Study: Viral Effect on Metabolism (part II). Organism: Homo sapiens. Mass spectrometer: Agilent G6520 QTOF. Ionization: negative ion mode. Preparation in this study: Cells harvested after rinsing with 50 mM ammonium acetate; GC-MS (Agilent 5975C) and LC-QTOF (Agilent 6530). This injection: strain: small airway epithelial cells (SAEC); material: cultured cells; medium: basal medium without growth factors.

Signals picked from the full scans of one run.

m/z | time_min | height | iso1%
307.166 | 28.93 | 1.8e3 | -
625.391 | 28.93 | 1.6e3 | -
435.279 | 28.94 | 3.0e3 | -
176.932 | 28.94 | 2.3e3 | -
223.028 | 28.94 | 1.8e3 | -
341.031 | 28.94 | 1.8e3 | -
263.106 | 28.96 | 2.5e3 | -
248.062 | 28.96 | 2.4e3 | -
287.103 | 28.96 | 2.2e3 | -
325.026 | 28.98 | 3.8e3 | 22
277.054 | 28.99 | 1.9e3 | -
575.275 | 28.99 | 1.8e3 | -
449.291 | 29.03 | 2.9e3 | -
397.140 | 29.03 | 2.5e3 | -
188.941 | 29.03 | 1.7e3 | -
297.244 | 29.03 | 1.6e3 | -
391.243 | 29.04 | 2.3e3 | -
404.233 | 29.04 | 2.1e3 | -
476.319 | 29.04 | 2.0e3 | -
294.985 | 29.04 | 1.8e3 | -
248.061 | 29.06 | 2.2e3 | -
489.298 | 29.06 | 1.8e3 | -
408.280 | 29.08 | 1.7e3 | -
287.224 | 29.09 | 1.8e3 | -
327.016 | 29.09 | 1.7e3 | -
269.245 | 29.13 | 2.2e3 | -
344.994 | 29.14 | 3.1e3 | -
263.044 | 29.14 | 3.0e3 | -
430.250 | 29.16 | 1.8e3 | -
275.106 | 29.18 | 4.1e3 | -
287.104 | 29.19 | 2.1e3 | -
476.309 | 29.19 | 1.9e3 | -
254.025 | 29.21 | 2.3e3 | -
337.232 | 29.21 | 1.9e3 | -
145.036 | 29.21 | 1.9e3 | -
237.101 | 29.21 | 1.6e3 | -
339.199 | 29.23 | 2.3e3 | -
279.136 | 29.23 | 2.0e3 | -
347.199 | 29.23 | 1.7e3 | -
223.031 | 29.23 | 1.6e3 | -
